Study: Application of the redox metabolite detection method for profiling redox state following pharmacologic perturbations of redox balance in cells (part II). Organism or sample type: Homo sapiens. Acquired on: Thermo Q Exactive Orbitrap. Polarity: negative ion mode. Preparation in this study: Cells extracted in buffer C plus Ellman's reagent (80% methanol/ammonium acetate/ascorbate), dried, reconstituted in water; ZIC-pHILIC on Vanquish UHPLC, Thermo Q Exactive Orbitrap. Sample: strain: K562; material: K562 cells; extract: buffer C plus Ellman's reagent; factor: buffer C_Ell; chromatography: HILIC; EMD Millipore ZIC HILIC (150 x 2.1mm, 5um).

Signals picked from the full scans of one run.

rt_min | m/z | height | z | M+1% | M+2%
10.87 | 361.453 | 6.8e4 | - | - | -
10.87 | 321.047 | 6.6e4 | - | - | -
10.87 | 383.047 | 6.3e4 | - | - | -
10.87 | 269.249 | 6.2e4 | - | - | -
10.87 | 298.024 | 6.1e4 | - | - | -
10.87 | 342.523 | 5.7e4 | - | - | -
10.87 | 239.077 | 5.6e4 | - | - | -
10.88 | 494.976 | 5.7e4 | - | - | -
10.90 | 723.915 | 3.5e5 | - | - | -
10.90 | 96.960 | 2.8e5 | - | - | -
10.90 | 312.464 | 2.2e5 | 2 | 39 | -
10.90 | 228.028 | 2.2e5 | - | - | -
10.90 | 174.017 | 2.1e5 | - | - | -
10.90 | 708.025 | 2.0e5 | 1 | 34 | -
10.90 | 423.162 | 2.0e5 | - | - | -
10.90 | 170.997 | 1.9e5 | - | - | -
10.90 | 351.057 | 1.7e5 | - | - | -
10.90 | 417.008 | 1.3e5 | - | - | -
10.90 | 385.063 | 1.0e5 | - | - | -
10.90 | 106.023 | 8.3e4 | - | - | -
10.90 | 545.079 | 7.6e4 | - | - | -
10.90 | 297.153 | 7.5e4 | - | - | -
10.90 | 144.111 | 7.5e4 | - | - | -
10.90 | 459.032 | 7.3e4 | - | - | -
10.90 | 484.988 | 6.6e4 | - | - | -
10.90 | 576.952 | 6.2e4 | - | - | -
10.90 | 647.920 | 6.1e4 | - | - | -
10.90 | 230.997 | 5.8e4 | - | - | -
10.90 | 118.999 | 5.8e4 | - | - | -
10.92 | 502.986 | 1.4e5 | - | - | -
10.92 | 286.047 | 6.5e4 | - | - | -
10.94 | 173.009 | 5.5e5 | - | - | -
10.94 | 603.967 | 2.6e5 | 1 | 13 | -
10.94 | 367.053 | 2.1e5 | 1 | 13 | -
10.94 | 270.986 | 1.5e5 | - | - | -
10.94 | 641.915 | 1.5e5 | 1 | 21 | -
10.94 | 252.491 | 7.8e4 | - | - | -
10.94 | 481.060 | 6.4e4 | - | - | -
10.94 | 194.997 | 6.0e4 | - | - | -
10.96 | 264.474 | 3.8e5 | - | - | -
10.96 | 524.963 | 1.1e5 | - | - | -
10.97 | 261.008 | 7.8e5 | 1 | 12 | 5
10.97 | 792.051 | 7.7e5 | - | - | -
10.97 | 535.038 | 5.0e5 | 1 | 15 | -
10.97 | 625.939 | 4.8e5 | 1 | 27 | 20
10.97 | 571.108 | 4.4e5 | 1 | 19 | -
10.97 | 516.974 | 3.3e5 | 2 | 49 | -
10.97 | 545.969 | 2.8e5 | 1 | 32 | -
10.97 | 203.068 | 2.7e5 | - | - | -
10.97 | 226.996 | 2.2e5 | - | - | -
10.97 | 405.010 | 2.0e5 | - | - | -
10.97 | 392.904 | 2.0e5 | 1 | 19 | -
10.97 | 497.055 | 1.7e5 | - | - | -
10.97 | 135.024 | 1.5e5 | - | - | -
10.97 | 814.026 | 1.5e5 | - | - | -
10.97 | 561.948 | 1.5e5 | - | - | -
10.97 | 912.002 | 1.2e5 | - | - | -
10.97 | 469.030 | 1.2e5 | - | - | -
10.97 | 890.028 | 1.1e5 | - | - | -
10.97 | 271.464 | 1.1e5 | - | - | -
10.97 | 724.919 | 8.5e4 | - | - | -
10.97 | 660.004 | 8.5e4 | - | - | -
10.97 | 365.037 | 7.6e4 | - | - | -
10.97 | 575.092 | 6.7e4 | - | - | -
10.97 | 558.913 | 6.4e4 | - | - | -
10.97 | 126.499 | 6.1e4 | - | - | -
10.97 | 667.994 | 5.6e4 | - | - | -
10.99 | 543.935 | 2.3e5 | 1 | 21 | -
11.01 | 342.071 | 2.8e5 | 1 | 10 | -
11.01 | 182.997 | 1.8e5 | - | - | -
11.01 | 307.032 | 1.6e5 | - | - | -
11.01 | 304.982 | 1.5e5 | - | - | -
11.01 | 152.927 | 1.2e5 | - | - | -
11.01 | 155.000 | 8.5e4 | - | - | -
11.01 | 549.939 | 8.1e4 | - | - | -
11.01 | 506.039 | 7.8e4 | - | - | -
11.01 | 184.002 | 7.2e4 | - | - | -
11.01 | 427.959 | 6.5e4 | - | - | -
11.05 | 91.022 | 8.8e5 | - | - | -
11.05 | 143.108 | 6.1e5 | - | - | -
11.05 | 134.047 | 5.6e5 | - | - | -
11.05 | 135.035 | 2.9e5 | - | - | -
11.05 | 417.022 | 1.7e5 | - | - | -
11.05 | 565.096 | 1.6e5 | - | - | -
11.05 | 533.206 | 1.6e5 | - | - | -
11.05 | 129.056 | 9.1e4 | - | - | -
11.05 | 440.999 | 8.6e4 | - | - | -
11.05 | 547.222 | 6.9e4 | - | - | -
11.05 | 689.057 | 6.6e4 | - | - | -
11.05 | 565.962 | 6.3e4 | - | - | -
11.08 | 152.986 | 3.3e5 | - | - | -
11.08 | 282.522 | 2.7e5 | 2 | 26 | -
11.08 | 493.072 | 2.1e5 | 1 | 20 | -
11.08 | 272.000 | 2.0e5 | - | - | -
11.08 | 346.057 | 1.9e5 | - | - | -
11.08 | 546.503 | 1.8e5 | 2 | 43 | -
11.08 | 273.025 | 1.4e5 | - | - | -
11.08 | 453.021 | 9.3e4 | - | - | -
11.08 | 851.111 | 8.4e4 | - | - | -
11.08 | 522.042 | 6.5e4 | - | - | -
11.08 | 554.493 | 6.4e4 | - | - | -
11.08 | 284.066 | 5.7e4 | - | - | -
11.12 | 308.979 | 9.0e5 | 1 | 6 | -
11.12 | 438.983 | 3.8e5 | 1 | 12 | -
11.12 | 415.037 | 3.5e5 | 1 | 15 | -
11.12 | 426.956 | 3.3e5 | - | - | -
11.12 | 587.032 | 3.2e5 | 1 | 15 | -
11.12 | 135.025 | 3.1e5 | - | - | -
11.12 | 456.993 | 2.2e5 | - | - | -
11.12 | 407.028 | 2.1e5 | 1 | 26 | -
11.12 | 536.959 | 1.9e5 | - | - | -
11.12 | 155.000 | 1.2e5 | - | - | -
11.12 | 519.191 | 1.2e5 | - | - | -
11.12 | 328.938 | 1.2e5 | - | - | -
11.12 | 111.020 | 1.1e5 | - | - | -
11.12 | 629.251 | 1.1e5 | 1 | 25 | -
11.12 | 95.980 | 8.8e4 | - | - | -
11.12 | 121.041 | 8.3e4 | - | - | -
11.12 | 782.988 | 8.2e4 | - | - | -
11.12 | 241.012 | 6.5e4 | - | - | -
11.12 | 735.987 | 6.4e4 | - | - | -
11.12 | 145.051 | 6.1e4 | - | - | -
11.15 | 289.116 | 6.3e5 | 1 | 9 | -
11.15 | 211.001 | 2.8e5 | - | - | -
11.15 | 685.011 | 2.7e5 | 1 | 21 | 5
11.15 | 625.949 | 2.3e5 | - | - | -
11.15 | 228.997 | 2.3e5 | - | - | -
11.15 | 135.034 | 1.9e5 | - | - | -
11.15 | 309.507 | 1.3e5 | - | - | -
11.15 | 323.029 | 1.2e5 | - | - | -
11.15 | 387.093 | 8.9e4 | - | - | -
11.15 | 271.105 | 7.6e4 | - | - | -
11.15 | 346.948 | 6.6e4 | - | - | -
11.15 | 124.040 | 6.3e4 | - | - | -
11.15 | 437.019 | 5.7e4 | - | - | -
11.19 | 91.022 | 9.0e5 | - | - | -
11.19 | 189.052 | 5.2e5 | - | - | -
11.19 | 742.072 | 3.3e5 | 1 | 34 | -
11.19 | 80.965 | 2.5e5 | - | - | -
11.19 | 425.039 | 2.4e5 | - | - | -
11.19 | 536.069 | 2.4e5 | 1 | 15 | -
11.19 | 527.066 | 1.4e5 | 1 | 23 | -
11.19 | 100.040 | 1.2e5 | - | - | -
11.19 | 135.037 | 1.1e5 | - | - | -
11.19 | 391.033 | 9.1e4 | - | - | -
11.19 | 88.040 | 7.9e4 | - | - | -
11.19 | 424.042 | 6.3e4 | - | - | -
11.19 | 155.108 | 5.9e4 | - | - | -
11.21 | 326.974 | 1.8e5 | - | - | -
11.23 | 152.989 | 2.9e5 | - | - | -
11.23 | 197.977 | 1.3e5 | - | - | -
11.23 | 168.013 | 8.9e4 | - | - | -
11.23 | 157.012 | 7.8e4 | - | - | -
11.23 | 102.056 | 7.5e4 | - | - | -
11.23 | 362.052 | 6.6e4 | - | - | -
11.23 | 104.035 | 5.9e4 | - | - | -
11.26 | 349.055 | 2.8e5 | - | - | -
11.26 | 178.051 | 1.7e5 | - | - | -
11.26 | 112.988 | 1.5e5 | - | - | -
11.26 | 476.959 | 1.1e5 | - | - | -
11.26 | 332.063 | 9.2e4 | - | - | -
11.26 | 135.045 | 8.5e4 | - | - | -
11.26 | 560.078 | 5.8e4 | - | - | -
11.26 | 98.967 | 5.8e4 | - | - | -
11.26 | 304.061 | 5.6e4 | - | - | -
11.26 | 124.007 | 5.6e4 | - | - | -
11.28 | 357.000 | 6.7e5 | 1 | 9 | -
11.30 | 175.036 | 4.3e5 | - | - | -
11.30 | 132.030 | 4.0e5 | - | - | -
11.30 | 467.045 | 3.9e5 | 1 | 16 | 5
11.30 | 563.115 | 2.6e5 | 1 | 16 | -
11.30 | 523.058 | 1.5e5 | - | - | -
11.30 | 151.038 | 1.3e5 | - | - | -
11.30 | 161.009 | 9.6e4 | - | - | -
11.30 | 199.001 | 8.8e4 | - | - | -
11.30 | 574.937 | 7.0e4 | - | - | -
11.32 | 519.053 | 1.5e5 | 1 | 20 | -
11.32 | 511.106 | 6.9e4 | - | - | -
11.33 | 401.061 | 9.9e5 | 1 | 14 | 3
11.33 | 254.991 | 7.7e5 | 1 | 6 | -
11.33 | 154.975 | 5.7e5 | - | - | -
11.33 | 362.998 | 4.9e5 | 1 | 9 | 4
11.33 | 459.066 | 1.4e5 | - | - | -
11.33 | 378.982 | 1.3e5 | - | - | -
11.33 | 297.883 | 9.3e4 | - | - | -
11.33 | 399.998 | 8.9e4 | - | - | -
11.33 | 447.063 | 7.2e4 | - | - | -
11.33 | 368.009 | 6.9e4 | - | - | -
11.33 | 130.033 | 6.6e4 | - | - | -
11.33 | 545.040 | 6.2e4 | - | - | -
11.33 | 471.078 | 5.5e4 | - | - | -
11.35 | 400.994 | 2.8e5 | - | - | -
11.35 | 340.969 | 1.9e5 | - | - | -
11.37 | 489.077 | 8.0e5 | 1 | 17 | 7
11.37 | 373.101 | 4.8e5 | 1 | 22 | 2
11.37 | 445.016 | 3.9e5 | 1 | 12 | -
11.37 | 282.963 | 2.1e5 | - | - | -
11.37 | 416.954 | 1.0e5 | 1 | 8 | -
11.37 | 325.066 | 7.6e4 | - | - | -
11.37 | 482.263 | 5.6e4 | - | - | -
11.41 | 241.012 | 8.4e5 | - | - | -
11.41 | 372.004 | 3.2e5 | - | - | -
11.41 | 361.019 | 1.4e5 | - | - | -
11.41 | 338.989 | 1.4e5 | - | - | -
11.41 | 332.022 | 1.2e5 | - | - | -
11.41 | 427.006 | 9.9e4 | - | - | -
11.41 | 368.060 | 9.0e4 | - | - | -
11.41 | 580.959 | 8.4e4 | - | - | -
11.41 | 469.982 | 8.0e4 | - | - | -
11.41 | 142.999 | 7.5e4 | - | - | -
11.41 | 116.072 | 6.9e4 | - | - | -
11.44 | 402.012 | 3.7e5 | 1 | 8 | -
11.44 | 371.539 | 2.6e5 | 2 | 26 | -
11.44 | 744.088 | 2.6e5 | 1 | 33 | -
11.44 | 275.089 | 2.4e5 | 1 | 14 | -
11.44 | 304.945 | 1.8e5 | - | - | -
11.44 | 402.922 | 1.8e5 | - | - | -
11.44 | 241.060 | 1.6e5 | - | - | -
11.44 | 557.998 | 1.4e5 | 1 | 23 | -
11.44 | 282.953 | 1.0e5 | - | - | -
11.44 | 414.990 | 6.2e4 | - | - | -
11.48 | 440.133 | 3.4e5 | 1 | 17 | 7
11.48 | 219.563 | 2.3e5 | - | - | -
11.48 | 295.885 | 1.6e5 | - | - | -
11.48 | 197.978 | 1.5e5 | - | - | -
11.48 | 206.968 | 1.3e5 | - | - | -
11.48 | 289.068 | 1.1e5 | - | - | -
11.48 | 201.136 | 8.9e4 | - | - | -
11.52 | 353.009 | 3.0e5 | 1 | 13 | 7
11.52 | 326.927 | 6.6e4 | - | - | -
11.52 | 348.956 | 6.4e4 | - | - | -
11.54 | 321.055 | 9.2e4 | - | - | -
11.55 | 149.009 | 2.6e5 | - | - | -
11.55 | 135.035 | 7.3e4 | - | - | -
11.55 | 122.968 | 7.0e4 | - | - | -
11.55 | 136.965 | 6.0e4 | - | - | -
11.55 | 424.951 | 5.6e4 | - | - | -
11.59 | 91.022 | 8.3e5 | - | - | -
11.59 | 147.030 | 6.2e5 | 1 | 6 | -
11.59 | 643.120 | 2.7e5 | 1 | 30 | 14
11.59 | 237.125 | 2.3e5 | - | - | -
11.59 | 395.024 | 2.2e5 | - | - | -
11.59 | 198.918 | 1.5e5 | - | - | -
11.59 | 112.988 | 1.1e5 | - | - | -
11.59 | 158.944 | 1.0e5 | - | - | -
11.59 | 434.865 | 9.6e4 | - | - | -
11.61 | 336.888 | 1.4e5 | - | - | -
11.61 | 412.883 | 9.8e4 | - | - | -
11.63 | 216.929 | 4.8e5 | - | - | -
11.63 | 314.906 | 3.1e5 | - | - | -
11.63 | 146.046 | 2.4e5 | - | - | -
11.63 | 80.965 | 2.1e5 | - | - | -
11.63 | 190.036 | 9.2e4 | - | - | -
11.63 | 385.063 | 7.5e4 | - | - | -
11.63 | 532.842 | 6.5e4 | - | - | -
11.63 | 136.962 | 6.2e4 | - | - | -
11.63 | 238.911 | 6.1e4 | - | - | -
11.66 | 367.053 | 2.2e5 | - | - | -
11.66 | 338.067 | 1.2e5 | - | - | -
11.66 | 220.900 | 1.0e5 | - | - | -
11.66 | 308.058 | 6.2e4 | - | - | -
11.70 | 147.030 | 5.5e5 | - | - | -
11.70 | 169.098 | 7.8e4 | - | - | -
11.72 | 374.998 | 7.3e5 | - | - | -
11.73 | 199.969 | 4.7e5 | - | - | -
11.73 | 465.983 | 4.6e5 | 1 | 14 | 4
11.73 | 352.969 | 2.9e5 | 1 | 8 | -
11.73 | 205.036 | 1.7e5 | - | - | -
11.73 | 264.952 | 1.3e5 | - | - | -
11.73 | 219.969 | 6.4e4 | - | - | -
11.75 | 384.911 | 8.0e4 | - | - | -
11.77 | 359.003 | 5.1e5 | 1 | 12 | 2
11.77 | 343.008 | 2.9e5 | 1 | 10 | -
11.77 | 562.949 | 2.4e5 | 1 | 20 | 9
11.77 | 244.953 | 1.9e5 | - | - | -
11.77 | 197.978 | 1.8e5 | - | - | -
11.77 | 148.965 | 1.7e5 | - | - | -
11.77 | 243.472 | 1.1e5 | 2 | 29 | -
11.77 | 376.001 | 9.8e4 | - | - | -
11.77 | 487.951 | 8.7e4 | - | - | -
11.77 | 306.067 | 7.8e4 | 2 | 35 | -
11.77 | 380.544 | 7.5e4 | 2 | 36 | -
11.77 | 246.942 | 6.6e4 | - | - | -
11.77 | 187.025 | 5.9e4 | - | - | -
11.79 | 377.013 | 5.7e5 | 1 | 10 | -
11.79 | 279.036 | 5.8e4 | 1 | 32 | -
11.81 | 452.083 | 2.3e5 | 1 | 19 | -
11.81 | 236.024 | 1.7e5 | 1 | 13 | -
11.81 | 286.934 | 1.2e5 | - | - | -
11.81 | 122.033 | 1.0e5 | - | - | -
11.81 | 225.538 | 9.0e4 | - | - | -
11.81 | 753.091 | 7.2e4 | - | - | -
11.81 | 226.942 | 6.3e4 | - | - | -
11.83 | 633.130 | 3.8e5 | 1 | 26 | -
11.84 | 91.022 | 8.7e5 | - | - | -
11.84 | 89.024 | 5.6e5 | - | - | -
11.84 | 588.077 | 3.7e5 | 1 | 14 | 5
11.84 | 118.999 | 3.0e5 | - | - | -
11.84 | 275.089 | 1.8e5 | 1 | 12 | -
11.84 | 731.108 | 1.5e5 | 1 | 20 | -
11.84 | 709.125 | 1.2e5 | - | - | -
11.84 | 100.988 | 8.8e4 | - | - | -
11.84 | 409.099 | 7.2e4 | - | - | -
11.84 | 617.155 | 6.9e4 | - | - | -
11.84 | 667.067 | 6.3e4 | 1 | 23 | 55
11.84 | 177.029 | 6.0e4 | - | - | -
11.88 | 179.020 | 2.1e5 | - | - | -
11.88 | 265.020 | 1.6e5 | - | - | -
11.88 | 239.140 | 6.8e4 | - | - | -
11.88 | 110.970 | 6.1e4 | - | - | -
11.88 | 347.003 | 6.0e4 | - | - | -
11.92 | 273.002 | 1.2e5 | - | - | -
11.92 | 186.965 | 1.0e5 | - | - | -
11.92 | 313.004 | 1.0e5 | - | - | -
11.92 | 281.015 | 5.9e4 | - | - | -
11.95 | 275.018 | 9.3e5 | - | - | -
11.95 | 261.073 | 6.6e5 | 1 | 11 | -
11.95 | 602.920 | 4.5e5 | - | - | -
11.95 | 247.057 | 3.8e5 | - | - | -
11.95 | 526.910 | 1.5e5 | 1 | 16 | 27
11.95 | 229.047 | 1.4e5 | - | - | -
11.95 | 112.988 | 1.1e5 | - | - | -
11.95 | 553.925 | 1.1e5 | 1 | 41 | -
11.95 | 594.927 | 7.5e4 | - | - | -
11.95 | 197.999 | 7.1e4 | - | - | -
11.95 | 521.911 | 6.4e4 | 1 | 39 | 40
11.95 | 300.951 | 5.7e4 | - | - | -
11.97 | 618.888 | 9.9e4 | - | - | -
11.97 | 370.970 | 7.7e4 | - | - | -
11.97 | 512.922 | 6.3e4 | - | - | -
11.99 | 282.953 | 8.9e5 | 1 | 4 | 4
11.99 | 264.943 | 7.4e5 | 1 | 5 | 5
11.99 | 372.985 | 4.1e5 | 1 | 6 | -
11.99 | 482.925 | 2.0e5 | - | - | -
11.99 | 176.927 | 1.4e5 | - | - | -
11.99 | 542.929 | 1.2e5 | 1 | 37 | -
11.99 | 500.962 | 1.1e5 | - | - | -
11.99 | 624.893 | 9.1e4 | - | - | -
11.99 | 550.922 | 8.4e4 | - | - | -
11.99 | 603.913 | 6.2e4 | - | - | -
12.01 | 306.998 | 2.9e5 | - | - | -
12.01 | 304.982 | 2.1e5 | - | - | -
12.01 | 542.890 | 6.4e4 | - | - | -
12.03 | 493.947 | 6.0e5 | 2 | 37 | -
12.03 | 520.908 | 5.3e5 | - | - | -
12.03 | 272.992 | 5.1e5 | 1 | 7 | -
12.03 | 194.936 | 2.7e5 | - | - | -
12.03 | 501.935 | 2.6e5 | - | - | -
12.03 | 392.904 | 2.3e5 | 1 | 12 | 17
12.03 | 308.979 | 2.2e5 | - | - | -
12.03 | 492.933 | 1.9e5 | - | - | -
12.03 | 417.023 | 1.3e5 | - | - | -
12.03 | 518.957 | 1.3e5 | 1 | 44 | 13
12.03 | 110.025 | 1.1e5 | - | - | -
12.03 | 735.933 | 1.1e5 | - | - | -
12.03 | 204.999 | 1.1e5 | - | - | -
12.03 | 212.003 | 9.4e4 | - | - | -
12.03 | 561.912 | 9.2e4 | - | - | -
12.03 | 258.975 | 8.7e4 | 2 | 25 | -
12.03 | 92.022 | 6.8e4 | - | - | -
12.03 | 302.967 | 6.5e4 | - | - | -
12.03 | 276.021 | 5.7e4 | - | - | -
12.03 | 353.005 | 5.6e4 | - | - | -
12.05 | 252.960 | 2.4e5 | 2 | 20 | -
12.06 | 138.971 | 4.8e5 | - | - | -
12.06 | 966.937 | 4.4e5 | 1 | 24 | -
12.06 | 90.971 | 3.7e5 | - | - | -
12.06 | 73.030 | 2.7e5 | - | - | -
12.06 | 111.020 | 2.6e5 | - | - | -
12.06 | 268.997 | 2.3e5 | 1 | 9 | -
12.06 | 988.912 | 2.2e5 | - | - | -
12.06 | 618.878 | 2.1e5 | 1 | 9 | -
12.06 | 158.925 | 1.2e5 | - | - | -
12.06 | 522.941 | 1.1e5 | 1 | 17 | -
12.06 | 200.994 | 8.5e4 | - | - | -
12.06 | 482.914 | 7.5e4 | - | - | -
12.08 | 323.029 | 6.2e5 | 1 | 13 | -
12.10 | 195.927 | 4.0e5 | - | - | -
12.10 | 442.018 | 3.1e5 | 1 | 12 | -
12.10 | 97.960 | 2.6e5 | - | - | -
12.10 | 359.990 | 2.0e5 | 1 | 10 | -
12.10 | 580.930 | 1.8e5 | 1 | 28 | -
12.10 | 194.918 | 1.8e5 | - | - | -
12.10 | 144.980 | 1.6e5 | - | - | -
12.10 | 174.938 | 1.1e5 | - | - | -
12.10 | 774.942 | 1.1e5 | - | - | -
12.10 | 603.900 | 1.1e5 | - | - | -
12.10 | 241.012 | 9.3e4 | - | - | -
12.10 | 421.960 | 6.2e4 | - | - | -
12.10 | 389.939 | 5.6e4 | - | - | -
12.12 | 300.945 | 6.4e4 | - | - | -
12.13 | 415.956 | 4.7e5 | 1 | 5 | -
12.13 | 118.942 | 4.4e5 | - | - | -
12.13 | 176.917 | 4.3e5 | - | - | -
12.13 | 211.002 | 2.7e5 | - | - | -
12.13 | 700.883 | 1.5e5 | - | - | -
12.13 | 722.865 | 1.1e5 | - | - | -
12.13 | 218.905 | 1.1e5 | - | - | -
12.13 | 336.016 | 1.1e5 | - | - | -
12.13 | 152.918 | 1.0e5 | - | - | -
